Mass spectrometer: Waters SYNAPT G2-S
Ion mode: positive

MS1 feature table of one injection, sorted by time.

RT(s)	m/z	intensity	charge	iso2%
161	127.951	2.0e2	-	-
161	162.932	1.3e2	-	-
162	193.927	1.8e2	-	-
162	156.956	1.8e2	-	-
162	158.969	1.4e2	-	-
162	280.873	1.2e2	-	-
162	86.011	1.0e2	-	-
162	209.925	3.2e2	-	-
162	125.981	2.1e2	-	-
162	112.950	1.2e2	-	-
163	137.959	3.0e2	-	-
163	172.130	2.0e2	-	-
163	114.954	1.1e2	-	-
163	194.001	1.0e2	-	-
163	223.905	9.8e1	-	-
163	301.077	3.2e2	-	-
163	192.940	1.3e2	-	-
163	177.946	1.1e2	-	-
163	151.918	2.3e2	-	-
163	126.981	2.2e2	-	-
163	197.124	1.9e2	-	-
163	86.946	1.3e2	-	-
163	207.981	1.1e2	-	-
163	112.961	9.6e1	-	-
164	127.974	3.6e2	-	-
164	301.073	2.2e2	-	-
164	140.995	1.4e2	-	-
164	110.003	2.1e2	-	-
164	413.277	1.5e2	-	-
164	192.143	1.4e2	-	-
164	179.058	1.3e2	-	-
164	413.269	1.2e2	-	-
164	246.865	9.1e1	-	-
164	122.055	1.8e2	-	-
164	317.053	1.4e2	-	-
164	78.978	1.2e2	-	-
164	98.979	1.0e2	-	-
166	141.930	1.7e2	-	-
166	138.959	1.1e2	-	-
166	192.946	9.5e1	-	-
167	99.963	1.9e2	-	-
167	142.961	1.8e2	-	-
167	172.970	1.4e2	-	-
167	70.935	1.2e2	-	-
167	192.936	1.7e2	-	-
168	279.865	1.3e2	-	-
168	92.994	1.7e2	-	-
168	246.861	1.5e2	-	-
168	150.911	1.4e2	-	-
168	130.962	1.3e2	-	-
168	209.979	1.3e2	-	-
168	98.963	2.5e2	-	-
168	177.123	1.9e2	-	-
168	105.027	1.6e2	-	-
168	155.149	1.4e2	-	-
168	93.968	1.3e2	-	-
169	182.958	2.6e2	-	-
169	102.006	2.5e2	-	-
169	140.955	8.8e1	-	-
169	173.074	2.4e2	-	-
170	104.002	3.2e2	-	-
170	162.931	1.4e2	-	-
171	230.887	3.4e2	-	-
171	133.920	1.1e2	-	-
171	140.963	1.9e2	-	-
171	160.961	1.5e2	-	-
171	151.916	1.2e2	-	-
172	268.909	3.5e2	-	-
172	111.962	2.9e2	-	-
172	114.960	2.5e2	-	-
172	138.967	2.5e2	-	-
172	172.126	1.4e2	-	-
172	241.881	1.2e2	-	-
172	181.104	2.0e2	-	-
172	161.009	1.7e2	-	-
172	177.944	1.5e2	-	-
172	219.054	1.4e2	-	-
172	229.137	1.1e2	-	-
172	138.957	1.0e2	-	-
172	192.935	1.6e2	-	-
172	143.955	1.5e2	-	-
173	219.932	1.4e2	-	-
173	317.056	1.1e2	-	-
173	157.998	1.1e2	-	-
173	126.965	2.4e2	-	-
173	116.970	2.0e2	-	-
173	100.925	1.9e2	-	-
173	116.925	1.8e2	-	-
173	312.329	1.3e2	-	-
173	200.146	1.2e2	-	-
173	109.963	1.1e2	-	-
173	191.915	8.7e1	-	-
173	111.964	1.9e2	-	-
173	284.294	1.3e2	-	-
173	142.953	1.3e2	-	-
174	195.908	2.8e2	-	-
174	183.108	2.7e2	-	-
174	118.080	2.3e2	-	-
174	138.961	1.5e2	-	-
175	214.914	3.1e2	-	-
